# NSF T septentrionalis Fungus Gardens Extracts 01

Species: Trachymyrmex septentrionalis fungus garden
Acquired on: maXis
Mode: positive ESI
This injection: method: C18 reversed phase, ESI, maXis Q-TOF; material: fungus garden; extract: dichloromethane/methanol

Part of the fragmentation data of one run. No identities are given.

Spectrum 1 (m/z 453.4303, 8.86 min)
187.1360 (59)
191.1395 (51)
196.0842 (50)
199.2394 (57)
217.1194 (51)
231.1814 (52)
292.2991 (100)
321.2486 (48)
345.2582 (59)
353.3828 (58)
355.2675 (49)
401.3466 (63)
421.3427 (53)
438.3730 (65)

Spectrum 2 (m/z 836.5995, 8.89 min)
184.0730 (100)
185.0816 (8)
192.0056 (7)
491.1714 (8)
500.3269 (9)
537.4858 (10)
538.4971 (9)
650.4386 (9)
779.4625 (7)
780.4869 (8)
808.0087 (9)
833.5136 (9)
834.5522 (14)
836.5891 (20)

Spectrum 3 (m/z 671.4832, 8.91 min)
184.0725 (4)
229.1615 (4)
311.1470 (6)
312.1595 (4)
319.2241 (10)
363.2121 (4)
375.1220 (4)
375.2513 (10)
505.3344 (4)
571.4653 (3)
582.2861 (6)
668.5037 (4)
669.4663 (11)
671.4832 (100)

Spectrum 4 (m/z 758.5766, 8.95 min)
184.0756 (36)
257.2276 (34)
274.2537 (29)
275.2368 (66)
280.2647 (22)
286.2741 (100)
287.2773 (28)
292.2640 (80)
293.2669 (24)
310.2720 (19)
328.2879 (20)
542.4967 (30)
560.5012 (58)
561.4985 (21)

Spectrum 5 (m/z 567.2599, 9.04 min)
191.1829 (3)
197.1547 (3)
217.1942 (3)
249.1102 (4)
250.1131 (3)
289.2901 (4)
341.1084 (4)
503.2061 (10)
535.2478 (3)
536.2266 (4)
539.2681 (7)
541.2711 (4)
565.3754 (3)
567.2584 (100)

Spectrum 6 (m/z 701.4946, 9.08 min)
203.0708 (3)
207.1813 (4)
225.0664 (3)
263.2431 (3)
299.2584 (4)
329.1737 (3)
355.2818 (3)
404.6790 (4)
405.0958 (6)
667.4368 (3)
685.4991 (3)
699.4746 (62)
699.9774 (16)
701.4937 (100)

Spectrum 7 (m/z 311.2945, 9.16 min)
181.1704 (49)
197.1343 (23)
198.1908 (33)
205.9884 (54)
209.1957 (43)
211.0590 (39)
228.2315 (100)
231.1258 (37)
268.3084 (23)
273.2253 (33)
277.8671 (27)
292.2064 (19)
311.2927 (26)

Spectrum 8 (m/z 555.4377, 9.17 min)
181.1250 (25)
182.1277 (7)
191.1802 (6)
208.1335 (23)
209.1285 (6)
226.1412 (5)
234.1158 (13)
236.1273 (100)
237.1327 (11)
238.1323 (9)
254.1355 (6)
385.3393 (5)
446.2525 (12)
552.4247 (5)

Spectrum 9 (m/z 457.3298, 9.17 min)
218.1766 (9)
237.1564 (9)
253.1410 (9)
279.1634 (9)
287.0714 (9)
291.2004 (9)
339.2314 (15)
341.0304 (11)
410.3742 (11)
425.3033 (9)
454.3701 (10)
455.3436 (49)
455.4494 (13)
457.3279 (100)

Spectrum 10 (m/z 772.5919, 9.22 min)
184.0738 (81)
257.2259 (28)
274.2523 (39)
275.2381 (58)
276.2406 (13)
280.2630 (16)
292.2629 (73)
300.2890 (100)
301.2916 (22)
310.2734 (18)
556.5106 (19)
574.5192 (52)
575.5212 (19)
592.5287 (20)

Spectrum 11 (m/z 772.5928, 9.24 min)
184.0732 (90)
257.2250 (26)
274.2524 (34)
275.2377 (44)
280.2645 (15)
282.2784 (10)
292.2628 (59)
300.2910 (100)
301.2939 (17)
310.2769 (12)
556.5074 (22)
574.5195 (37)
575.5262 (12)
592.5234 (14)

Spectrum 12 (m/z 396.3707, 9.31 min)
173.1311 (49)
175.1481 (28)
185.1317 (56)
187.1499 (42)
199.1496 (100)
200.1526 (30)
201.1640 (34)
213.1644 (57)
215.1784 (30)
227.1815 (32)
241.1963 (39)
255.2104 (63)
289.2895 (33)
396.3711 (71)

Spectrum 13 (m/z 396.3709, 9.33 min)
182.1076 (35)
185.1298 (90)
187.1519 (37)
199.1463 (100)
200.1492 (73)
201.1607 (41)
213.1658 (84)
215.1810 (43)
227.1827 (49)
241.1917 (44)
247.2424 (54)
259.2493 (38)
269.2219 (45)
315.3043 (47)

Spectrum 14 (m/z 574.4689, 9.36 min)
171.1150 (18)
263.1022 (18)
286.1799 (17)
315.1925 (32)
384.3819 (30)
431.9548 (17)
506.4251 (31)
514.3494 (25)
524.4304 (100)
525.4299 (24)
526.4401 (21)
542.4365 (40)
543.4545 (45)
556.4593 (57)

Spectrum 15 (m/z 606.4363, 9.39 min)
184.0747 (23)
235.1340 (37)
258.1458 (62)
276.1613 (100)
277.1627 (18)
322.1633 (38)
336.1767 (57)
337.1923 (19)
364.1769 (28)
434.2975 (31)
448.3073 (18)
494.3110 (23)
604.4532 (17)
606.4288 (37)

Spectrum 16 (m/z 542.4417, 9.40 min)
176.0876 (33)
244.1176 (9)
315.1917 (20)
409.3450 (11)
411.3600 (10)
417.4052 (14)
484.3211 (10)
506.4179 (27)
512.4285 (10)
524.4329 (100)
525.4347 (27)
540.4793 (12)
540.5560 (12)
542.4349 (66)

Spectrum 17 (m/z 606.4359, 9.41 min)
190.1223 (14)
217.1247 (25)
235.1327 (20)
258.1498 (52)
276.1604 (100)
322.1634 (53)
323.1702 (17)
336.1818 (66)
337.1862 (10)
364.1758 (17)
382.1835 (18)
434.2911 (47)
494.3106 (14)
606.4380 (26)

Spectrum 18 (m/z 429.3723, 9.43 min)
175.1136 (17)
183.1169 (18)
199.1483 (17)
213.1649 (23)
229.1546 (16)
253.1936 (32)
337.2927 (19)
367.3438 (15)
369.3182 (23)
393.3550 (42)
394.3581 (26)
411.3630 (100)
412.3673 (42)
429.3693 (87)

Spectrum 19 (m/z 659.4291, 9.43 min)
285.0892 (21)
303.0987 (11)
313.0800 (37)
314.0898 (11)
321.1061 (16)
321.2393 (9)
331.0939 (100)
332.0956 (15)
339.1133 (21)
352.1017 (11)
363.1216 (17)
368.2030 (9)
381.1294 (20)
657.4350 (20)

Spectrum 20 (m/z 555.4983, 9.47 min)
195.0658 (14)
208.0694 (11)
217.1239 (11)
241.0703 (22)
262.2504 (15)
335.3337 (15)
417.4094 (17)
418.4058 (15)
493.2999 (30)
511.3157 (100)
512.3243 (18)
525.3247 (33)
543.3350 (13)
552.5437 (12)

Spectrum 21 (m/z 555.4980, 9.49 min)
197.0781 (19)
221.0452 (34)
235.0958 (25)
261.2516 (24)
275.0950 (37)
351.3111 (20)
487.3093 (19)
490.3348 (20)
493.3172 (48)
494.3116 (37)
511.3165 (100)
512.3124 (22)
552.2708 (30)
555.4992 (20)

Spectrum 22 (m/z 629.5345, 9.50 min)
179.1797 (14)
189.1641 (17)
193.1564 (16)
221.2256 (29)
238.1088 (21)
245.2277 (83)
246.2362 (16)
263.2352 (100)
281.2458 (31)
299.2596 (20)
300.2637 (19)
351.2544 (10)
611.5237 (19)
627.4442 (12)

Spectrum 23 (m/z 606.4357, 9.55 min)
235.1295 (4)
258.1487 (4)
276.1580 (34)
277.1641 (6)
304.1570 (13)
305.1561 (5)
322.1651 (100)
323.1678 (20)
388.2938 (6)
434.2874 (20)
435.2949 (5)
546.4205 (4)
547.2678 (4)
606.4318 (15)

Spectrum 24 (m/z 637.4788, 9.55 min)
223.1454 (67)
269.1490 (100)
270.1546 (31)
279.1401 (25)
353.2095 (48)
381.2778 (48)
382.2789 (20)
391.2577 (28)
398.2563 (22)
465.3347 (46)
577.4578 (49)
578.4681 (21)
634.4631 (22)
635.4750 (32)

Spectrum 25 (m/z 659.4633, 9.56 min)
217.0832 (29)
223.1401 (26)
239.0916 (50)
349.1949 (45)
465.3356 (49)
547.3370 (29)
548.3353 (52)
577.4461 (39)
599.4356 (98)
600.4496 (47)
656.4662 (42)
657.4691 (46)
657.5170 (61)
659.4631 (100)

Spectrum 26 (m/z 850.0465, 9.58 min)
282.2399 (3)
307.1314 (3)
309.1358 (4)
379.2057 (3)
589.4837 (5)
590.3591 (3)
633.4409 (3)
675.9968 (5)
687.5075 (3)
775.5427 (3)
807.9989 (100)
808.9991 (22)
810.0069 (3)
847.5479 (8)

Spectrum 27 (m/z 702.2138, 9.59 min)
223.0633 (36)
225.0432 (15)
266.9990 (13)
281.0516 (13)
285.0115 (27)
299.0623 (42)
300.0666 (14)
341.0186 (27)
355.0703 (100)
356.0717 (38)
357.0674 (21)
359.0289 (49)
360.0346 (14)
429.0887 (12)

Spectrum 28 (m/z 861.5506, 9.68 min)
415.1751 (100)
416.1784 (22)
471.2367 (80)
472.2426 (22)
527.3012 (74)
528.3036 (31)
563.2266 (28)
564.2311 (8)
583.3604 (8)
619.2874 (16)
675.3533 (17)
731.4133 (14)
732.4200 (7)
861.5514 (11)

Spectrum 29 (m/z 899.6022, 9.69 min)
205.1205 (2)
217.1286 (2)
219.1729 (24)
220.1759 (2)
361.1837 (2)
403.1373 (2)
589.4042 (2)
599.4961 (2)
603.5347 (2)
681.4296 (2)
895.5699 (2)
897.6035 (3)
897.6713 (2)
899.6035 (100)

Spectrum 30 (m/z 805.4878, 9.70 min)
184.0728 (98)
311.1259 (19)
415.1763 (100)
416.1748 (21)
471.2348 (69)
527.2975 (66)
528.2990 (47)
563.2233 (20)
619.2850 (27)
622.5356 (23)
731.4255 (21)
802.5419 (26)
803.5358 (31)
803.5889 (23)

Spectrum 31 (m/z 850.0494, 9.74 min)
277.2224 (3)
283.2605 (3)
376.1786 (4)
415.2227 (18)
416.2289 (7)
433.2300 (7)
507.3084 (3)
669.5912 (4)
675.9766 (6)
687.5295 (3)
807.9980 (100)
809.0043 (23)
810.0164 (4)
847.6152 (5)

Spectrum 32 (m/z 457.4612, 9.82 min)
173.0967 (61)
194.0764 (54)
231.1764 (45)
263.2002 (57)
277.2827 (47)
403.4287 (73)
419.2207 (53)
421.4340 (98)
422.4504 (100)
423.3629 (57)
424.3499 (50)
454.4288 (46)
455.3664 (72)
455.4498 (46)

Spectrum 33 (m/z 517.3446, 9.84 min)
181.0491 (9)
191.0762 (7)
240.1192 (8)
251.0450 (41)
307.1118 (100)
308.1104 (14)
363.1710 (99)
364.1750 (10)
407.2405 (11)
410.3957 (6)
419.2293 (12)
484.4287 (6)
515.3731 (19)
517.3476 (6)

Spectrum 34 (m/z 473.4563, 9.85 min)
185.0959 (30)
186.0976 (29)
203.1049 (30)
231.1031 (35)
239.1184 (28)
289.2988 (25)
317.3168 (36)
335.3280 (36)
359.3719 (24)
401.4142 (100)
402.4181 (24)
419.4249 (26)
420.4234 (32)
441.3297 (37)

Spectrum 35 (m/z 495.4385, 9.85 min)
181.0472 (7)
192.1059 (3)
203.0852 (3)
233.0422 (12)
253.0471 (5)
271.1016 (3)
273.2519 (4)
309.1145 (4)
312.3173 (3)
322.1455 (3)
360.3292 (4)
455.3697 (4)
493.3425 (3)
495.4384 (100)

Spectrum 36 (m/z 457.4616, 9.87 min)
173.0936 (24)
175.0926 (17)
177.0901 (27)
189.0938 (31)
191.1059 (25)
203.1091 (100)
205.1235 (52)
206.1334 (18)
207.1060 (19)
217.1275 (33)
305.3109 (25)
403.4280 (54)
412.3421 (17)
455.3657 (30)

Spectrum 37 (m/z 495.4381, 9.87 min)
181.0478 (7)
196.1360 (15)
199.1447 (7)
203.1095 (6)
215.0515 (6)
230.2033 (6)
231.1423 (8)
237.0745 (9)
274.1831 (6)
365.1688 (8)
437.2486 (6)
493.3615 (7)
493.5095 (7)
495.4352 (100)

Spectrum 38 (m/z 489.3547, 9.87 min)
191.1040 (20)
203.1088 (36)
211.0564 (100)
221.2227 (16)
229.1231 (17)
243.1379 (17)
273.2546 (17)
293.1844 (19)
347.1632 (17)
371.2675 (16)
430.4173 (16)
468.3862 (62)
487.2971 (17)
487.3926 (44)

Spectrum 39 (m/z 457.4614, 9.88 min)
180.1872 (17)
188.0829 (20)
203.0729 (17)
203.1060 (46)
205.1163 (18)
235.1291 (56)
337.3385 (17)
370.3539 (23)
403.4320 (100)
404.4242 (20)
438.3289 (36)
439.3337 (24)
455.3543 (27)
455.4488 (19)

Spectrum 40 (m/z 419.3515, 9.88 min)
175.1501 (13)
207.0979 (19)
227.0568 (13)
244.1792 (15)
279.1956 (17)
293.2100 (13)
294.0799 (12)
324.0803 (15)
334.2720 (13)
335.2733 (13)
354.3282 (13)
363.2834 (17)
377.1703 (19)
419.3576 (100)

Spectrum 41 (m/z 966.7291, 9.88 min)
187.1490 (4)
215.0544 (3)
232.0978 (3)
233.1505 (4)
309.2751 (29)
310.2800 (20)
311.2834 (7)
420.2043 (3)
421.2519 (3)
819.5754 (3)
962.7758 (4)
963.6370 (5)
964.6055 (3)
966.7296 (100)

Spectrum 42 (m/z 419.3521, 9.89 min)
171.1785 (12)
177.0718 (7)
180.0767 (7)
191.1894 (8)
195.1069 (10)
197.0511 (6)
237.1462 (6)
255.2069 (7)
273.1739 (9)
283.1620 (10)
293.2209 (8)
336.2807 (9)
417.2385 (8)
419.3553 (100)

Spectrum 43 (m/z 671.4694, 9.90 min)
187.1440 (17)
211.0952 (16)
239.2385 (16)
243.2075 (16)
261.2197 (45)
262.2243 (12)
350.1836 (14)
357.2035 (13)
433.3198 (15)
533.4247 (13)
543.3687 (64)
573.4839 (100)
574.4880 (23)
668.3897 (12)

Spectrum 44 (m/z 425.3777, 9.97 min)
177.1619 (39)
189.1652 (79)
191.1800 (82)
203.1819 (69)
205.1965 (38)
215.1798 (39)
229.1952 (39)
231.2152 (31)
245.2297 (35)
247.2013 (49)
257.2272 (31)
285.2578 (49)
407.3664 (100)
425.3806 (69)

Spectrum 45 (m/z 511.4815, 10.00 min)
179.1167 (27)
193.1178 (14)
193.1947 (13)
197.1188 (13)
219.2105 (30)
287.2762 (17)
333.3559 (16)
415.4279 (100)
416.4319 (38)
433.4360 (38)
458.4378 (35)
460.4336 (19)
508.5543 (16)
509.3783 (15)

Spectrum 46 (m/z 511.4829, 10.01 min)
170.0659 (15)
177.1434 (16)
197.1178 (17)
203.1729 (19)
235.0888 (24)
243.1671 (18)
300.2038 (18)
408.4078 (17)
412.3615 (19)
415.4284 (100)
425.3269 (16)
432.4633 (42)
433.4439 (18)
476.4404 (24)

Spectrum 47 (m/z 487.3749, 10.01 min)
191.1060 (6)
203.1379 (6)
318.7929 (6)
408.3331 (6)
408.4241 (6)
421.2463 (7)
439.3898 (6)
455.3508 (100)
456.3560 (13)
457.3541 (8)
484.4512 (6)
485.3833 (11)
485.4488 (9)
487.3742 (76)

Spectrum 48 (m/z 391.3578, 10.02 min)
195.1388 (64)
199.1550 (23)
201.1283 (35)
209.1549 (28)
225.0449 (43)
227.1423 (65)
253.1580 (42)
268.1849 (81)
269.1912 (58)
299.0620 (23)
323.2326 (67)
359.3435 (36)
389.3296 (25)
391.3634 (100)

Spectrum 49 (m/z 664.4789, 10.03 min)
177.0550 (21)
245.0905 (15)
245.2286 (11)
262.1502 (10)
306.1297 (11)
316.1914 (10)
440.2272 (27)
441.2290 (27)
492.3247 (15)
493.3394 (10)
552.3533 (67)
661.4940 (11)
662.4956 (18)
664.4763 (100)

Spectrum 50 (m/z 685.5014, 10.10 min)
181.1701 (9)
229.1420 (11)
246.2005 (8)
361.1024 (12)
377.3256 (13)
379.3301 (8)
417.3749 (13)
427.2473 (8)
453.3900 (9)
467.3667 (10)
507.4089 (26)
683.4785 (15)
683.5582 (12)
685.5053 (100)

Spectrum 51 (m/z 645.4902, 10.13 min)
177.0891 (100)
178.0898 (14)
190.1217 (10)
193.1203 (36)
265.1773 (47)
286.1462 (16)
309.2009 (54)
332.2282 (11)
337.2348 (64)
338.2375 (12)
378.2254 (45)
406.2250 (16)
425.3231 (10)
469.3499 (17)

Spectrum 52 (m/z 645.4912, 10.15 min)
177.0891 (100)
190.1231 (24)
193.1195 (45)
265.1791 (26)
286.1442 (27)
304.1551 (52)
309.2024 (79)
332.2239 (20)
337.2373 (42)
338.2404 (26)
360.2176 (22)
377.3237 (25)
378.2256 (50)
406.2217 (28)

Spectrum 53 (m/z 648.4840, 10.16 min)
177.0903 (24)
190.1244 (25)
217.1035 (25)
226.1216 (28)
245.1194 (34)
286.1430 (89)
304.1557 (58)
322.1661 (24)
332.2216 (29)
350.1582 (26)
378.2307 (100)
379.2316 (30)
406.2202 (55)
519.3602 (37)

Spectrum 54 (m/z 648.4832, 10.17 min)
177.0900 (15)
190.1234 (21)
245.1167 (29)
286.1444 (100)
287.1480 (32)
304.1562 (56)
322.1629 (41)
332.2218 (16)
350.1628 (15)
378.2261 (66)
406.2195 (36)
434.2897 (20)
490.3477 (20)
519.3712 (16)

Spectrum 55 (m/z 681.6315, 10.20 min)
189.1658 (24)
238.1105 (76)
266.1034 (70)
267.1040 (26)
341.3198 (25)
411.3591 (26)
493.2480 (27)
549.3176 (100)
551.3304 (28)
552.3259 (31)
605.3726 (25)
606.4047 (40)
661.4438 (30)
681.6284 (41)

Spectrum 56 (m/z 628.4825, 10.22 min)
193.0480 (25)
221.0493 (49)
239.0556 (93)
240.0582 (18)
261.2204 (51)
313.2762 (100)
314.2773 (25)
335.2605 (35)
336.2600 (20)
351.1775 (17)
355.0787 (17)
377.3174 (84)
378.3230 (28)
573.4888 (30)

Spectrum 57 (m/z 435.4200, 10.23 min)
171.1244 (20)
172.1226 (19)
211.1450 (21)
212.1498 (26)
252.1894 (23)
253.1967 (31)
254.1951 (17)
265.1682 (18)
339.3084 (18)
350.3076 (16)
379.3381 (100)
380.3426 (17)
397.3505 (15)
401.3479 (15)

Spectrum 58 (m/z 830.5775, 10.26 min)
288.1538 (2)
295.1149 (6)
297.1413 (2)
306.1730 (2)
334.1664 (12)
335.1732 (4)
352.1773 (2)
650.5683 (6)
651.5786 (2)
768.5335 (3)
770.5555 (12)
771.5613 (5)
828.5621 (14)
830.5723 (100)

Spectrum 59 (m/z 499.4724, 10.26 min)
179.1441 (12)
181.1557 (12)
189.1703 (11)
191.1784 (10)
193.1576 (16)
263.2688 (11)
277.2921 (10)
331.3326 (20)
349.3485 (14)
413.4124 (100)
414.4165 (50)
431.4264 (67)
432.4295 (28)
469.3696 (28)

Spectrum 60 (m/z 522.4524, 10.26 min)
201.1283 (37)
211.1532 (37)
227.1256 (80)
228.1352 (54)
301.2876 (50)
325.2535 (41)
367.3326 (43)
381.3525 (100)
382.3625 (30)
391.3458 (72)
423.3594 (41)
442.3803 (36)
455.3916 (61)
520.3840 (86)

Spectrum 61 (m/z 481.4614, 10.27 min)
189.1612 (32)
232.2158 (35)
256.2598 (60)
275.2772 (31)
332.3508 (30)
390.3715 (51)
391.3492 (35)
413.4092 (100)
421.3879 (30)
422.3956 (75)
446.3634 (55)
455.4282 (32)
479.2620 (47)
479.4452 (39)

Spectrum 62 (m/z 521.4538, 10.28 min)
172.0776 (5)
181.1199 (4)
189.1669 (5)
251.1936 (5)
256.0599 (4)
261.2507 (5)
339.2202 (5)
397.2641 (5)
410.3669 (5)
428.4245 (4)
455.3935 (6)
519.3970 (6)
519.4315 (5)
521.4562 (100)

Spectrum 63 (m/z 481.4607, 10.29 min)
189.1687 (22)
203.1777 (57)
242.2818 (21)
243.0931 (20)
312.1511 (21)
388.3175 (26)
413.4055 (33)
414.4100 (44)
422.4058 (23)
431.4229 (43)
462.3830 (19)
478.4378 (24)
479.2596 (24)
479.4379 (100)

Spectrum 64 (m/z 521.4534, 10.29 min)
198.1191 (7)
199.1127 (8)
248.1846 (8)
289.0841 (7)
381.3459 (9)
409.3444 (9)
409.3650 (8)
423.3678 (8)
441.3761 (11)
445.3699 (7)
455.3869 (7)
488.3646 (10)
518.4665 (6)
521.4503 (100)

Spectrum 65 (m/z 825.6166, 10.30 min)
260.1627 (5)
288.1574 (11)
295.1231 (8)
306.1679 (21)
307.1703 (5)
316.1536 (15)
332.1502 (14)
334.1656 (100)
335.1689 (20)
352.1765 (89)
353.1797 (19)
477.3196 (7)
768.5341 (6)
823.5670 (5)

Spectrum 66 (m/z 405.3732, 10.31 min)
185.1362 (9)
195.1436 (18)
208.1296 (11)
209.1617 (22)
229.0502 (10)
237.1921 (14)
251.1722 (19)
251.1997 (30)
279.2319 (20)
280.2289 (12)
282.1934 (18)
292.2222 (11)
293.2480 (20)
405.3760 (100)

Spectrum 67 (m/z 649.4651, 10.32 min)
213.0749 (10)
214.0807 (3)
276.1542 (2)
364.3562 (2)
365.1901 (3)
425.2119 (2)
535.3185 (5)
536.3241 (3)
537.3415 (17)
538.3405 (6)
589.4384 (4)
647.4494 (27)
647.5226 (3)
649.4632 (100)

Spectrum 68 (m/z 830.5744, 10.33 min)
288.1566 (2)
306.1707 (3)
316.1568 (1)
334.1663 (7)
335.1702 (6)
352.1765 (5)
353.1721 (2)
658.4336 (1)
718.4504 (3)
768.5457 (2)
770.5532 (15)
771.5583 (7)
828.5668 (4)
830.5755 (100)

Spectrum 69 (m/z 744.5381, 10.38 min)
195.0055 (2)
251.0904 (2)
253.1051 (3)
290.1375 (3)
308.1495 (12)
309.1543 (5)
310.1520 (2)
572.3890 (6)
632.4104 (3)
633.4131 (2)
684.5178 (13)
685.5236 (7)
742.5206 (10)
744.5388 (100)

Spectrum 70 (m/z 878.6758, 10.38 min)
173.1440 (4)
189.1636 (3)
205.1248 (3)
298.2712 (3)
309.2764 (8)
310.2837 (12)
311.2889 (5)
440.3593 (4)
575.4977 (8)
711.4910 (5)
875.5148 (3)
876.5325 (3)
876.7229 (5)
878.6736 (100)

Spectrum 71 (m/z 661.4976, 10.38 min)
244.1317 (3)
262.1414 (4)
290.1404 (3)
308.1463 (7)
313.2740 (6)
349.2275 (3)
367.3600 (3)
477.3200 (4)
507.3632 (7)
508.3727 (5)
549.3420 (7)
603.4651 (4)
659.5165 (6)
661.4968 (100)

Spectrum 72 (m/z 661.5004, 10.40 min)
216.1377 (5)
308.1460 (9)
349.2342 (11)
350.2398 (6)
477.3220 (7)
550.3466 (4)
561.4094 (6)
603.4686 (5)
658.5028 (8)
659.4749 (5)
659.5180 (9)
659.5958 (5)
659.6187 (5)
661.5001 (100)

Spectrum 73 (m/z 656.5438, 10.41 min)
199.1673 (19)
221.0789 (20)
229.1437 (19)
259.2055 (19)
306.2428 (20)
313.2742 (95)
352.3193 (28)
379.3399 (18)
380.3070 (18)
467.3705 (69)
477.3232 (20)
507.4094 (100)
544.3561 (26)
654.5057 (16)

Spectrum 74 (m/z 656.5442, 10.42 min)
208.1332 (33)
240.1910 (27)
279.1904 (52)
313.2755 (100)
370.2586 (24)
379.2101 (22)
380.2150 (27)
411.3539 (37)
467.3766 (81)
468.3762 (33)
477.3144 (65)
482.3857 (40)
507.3966 (66)
546.3600 (22)

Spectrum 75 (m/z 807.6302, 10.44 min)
184.0734 (4)
283.2657 (13)
284.2671 (7)
309.2817 (4)
310.2801 (10)
407.2354 (3)
421.3489 (3)
451.9813 (4)
519.3420 (5)
640.3722 (3)
687.8818 (3)
804.5571 (5)
805.5945 (9)
807.6339 (100)

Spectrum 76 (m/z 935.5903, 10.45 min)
217.1034 (11)
366.1192 (5)
463.2098 (5)
591.2509 (6)
896.7717 (5)
899.5260 (6)
900.5168 (5)
901.5442 (6)
915.5359 (6)
931.6528 (11)
932.6590 (8)
933.5701 (7)
933.5907 (7)
935.5926 (100)

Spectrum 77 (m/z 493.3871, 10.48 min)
183.0991 (3)
228.1036 (3)
234.1561 (3)
253.0427 (3)
269.1369 (20)
270.1402 (5)
284.3055 (3)
301.1718 (3)
311.0075 (4)
381.2607 (100)
382.2650 (17)
460.2986 (3)
491.4093 (3)
493.3865 (83)

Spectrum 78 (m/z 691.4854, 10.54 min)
327.0772 (47)
411.2366 (11)
439.2056 (34)
440.2052 (13)
453.2160 (40)
565.3421 (73)
566.3501 (18)
567.3450 (19)
579.3605 (43)
580.3640 (32)
633.5101 (11)
645.5279 (11)
689.4991 (13)
691.4790 (100)

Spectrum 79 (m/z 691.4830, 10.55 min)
327.0717 (22)
411.3650 (15)
423.3629 (13)
439.2043 (34)
440.1964 (17)
453.2198 (57)
551.3341 (14)
565.3397 (100)
566.3520 (24)
579.3633 (38)
580.3654 (24)
633.5089 (14)
688.4974 (14)
689.5177 (15)

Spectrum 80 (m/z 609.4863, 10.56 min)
165.0934 (61)
181.1202 (73)
189.0892 (63)
191.1096 (47)
203.1059 (100)
205.1251 (60)
217.1201 (86)
331.1845 (82)
333.2050 (78)
385.2299 (51)
427.3624 (49)
428.3680 (84)
429.3701 (59)
609.4799 (58)

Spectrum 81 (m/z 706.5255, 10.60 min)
265.1762 (22)
337.2325 (19)
453.2242 (12)
550.4133 (27)
565.3416 (45)
566.3494 (17)
579.3624 (25)
580.3672 (11)
594.4013 (19)
595.3963 (12)
691.4857 (100)
692.4921 (24)
703.5170 (12)
706.5239 (78)

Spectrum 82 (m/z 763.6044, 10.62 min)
284.2677 (7)
298.1457 (3)
299.1638 (3)
348.1720 (3)
411.3590 (4)
471.1637 (3)
555.8684 (4)
579.3516 (8)
691.5153 (4)
703.5464 (3)
705.4974 (6)
706.4969 (4)
761.5205 (24)
763.6053 (100)

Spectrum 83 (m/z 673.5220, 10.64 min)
177.0888 (88)
178.0912 (14)
193.1179 (36)
265.1778 (50)
266.1784 (7)
337.2336 (100)
338.2365 (19)
425.3236 (14)
497.3809 (22)
498.3837 (10)
547.4017 (4)
573.5002 (7)
670.4887 (4)
671.5411 (4)

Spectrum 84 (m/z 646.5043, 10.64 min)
177.0881 (14)
193.1203 (21)
251.1755 (7)
337.2346 (12)
365.1952 (33)
377.3213 (100)
378.3207 (32)
393.3141 (7)
497.3849 (12)
498.3818 (8)
617.4514 (7)
643.4973 (10)
644.6119 (6)
646.5120 (6)

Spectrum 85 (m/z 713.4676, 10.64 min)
191.1780 (4)
193.1587 (4)
459.3062 (6)
523.4657 (5)
573.4916 (7)
595.4621 (6)
613.4789 (5)
659.5157 (4)
692.4896 (6)
693.4885 (8)
710.3743 (4)
711.3812 (5)
711.5247 (4)
713.4666 (100)

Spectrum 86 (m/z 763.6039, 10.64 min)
266.1129 (4)
275.1568 (4)
283.2630 (4)
345.2311 (4)
427.3618 (4)
563.3707 (4)
651.4170 (7)
703.4839 (5)
705.5001 (4)
759.5412 (4)
760.5601 (4)
761.5194 (19)
761.5812 (10)
763.6006 (100)

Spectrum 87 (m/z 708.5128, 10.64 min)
277.1794 (8)
313.2711 (10)
327.0773 (8)
453.2207 (26)
550.4075 (15)
565.3423 (71)
566.3369 (32)
579.3607 (31)
594.3962 (20)
691.4865 (100)
692.4866 (47)
693.4934 (17)
705.4980 (9)
706.5238 (58)

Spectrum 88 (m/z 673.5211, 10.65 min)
177.0889 (100)
178.0910 (8)
193.1195 (40)
265.1786 (57)
266.1819 (11)
337.2343 (91)
338.2372 (21)
353.2615 (8)
355.2432 (6)
425.3260 (10)
497.3822 (12)
670.5085 (8)
671.5105 (5)
673.5263 (6)

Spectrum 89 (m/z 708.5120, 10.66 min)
439.1996 (13)
453.2170 (17)
454.2219 (10)
537.4861 (8)
550.4079 (10)
565.3466 (41)
566.3503 (12)
579.3580 (17)
594.3963 (15)
691.4893 (100)
692.4877 (45)
693.4943 (14)
705.5029 (9)
706.5245 (45)

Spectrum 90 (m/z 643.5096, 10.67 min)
177.0871 (89)
178.0901 (12)
193.1197 (100)
265.1777 (11)
337.2351 (99)
338.2380 (21)
353.2693 (10)
355.2465 (5)
365.1924 (51)
377.3200 (12)
409.2990 (5)
497.3813 (61)
498.3809 (15)
641.5104 (15)

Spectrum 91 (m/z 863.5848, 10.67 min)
263.0913 (7)
263.1973 (4)
294.1081 (5)
311.1182 (11)
312.1132 (5)
679.6088 (4)
698.6318 (5)
803.5692 (6)
804.5712 (7)
859.6013 (4)
859.6495 (4)
860.6298 (8)
861.5751 (27)
863.5859 (100)
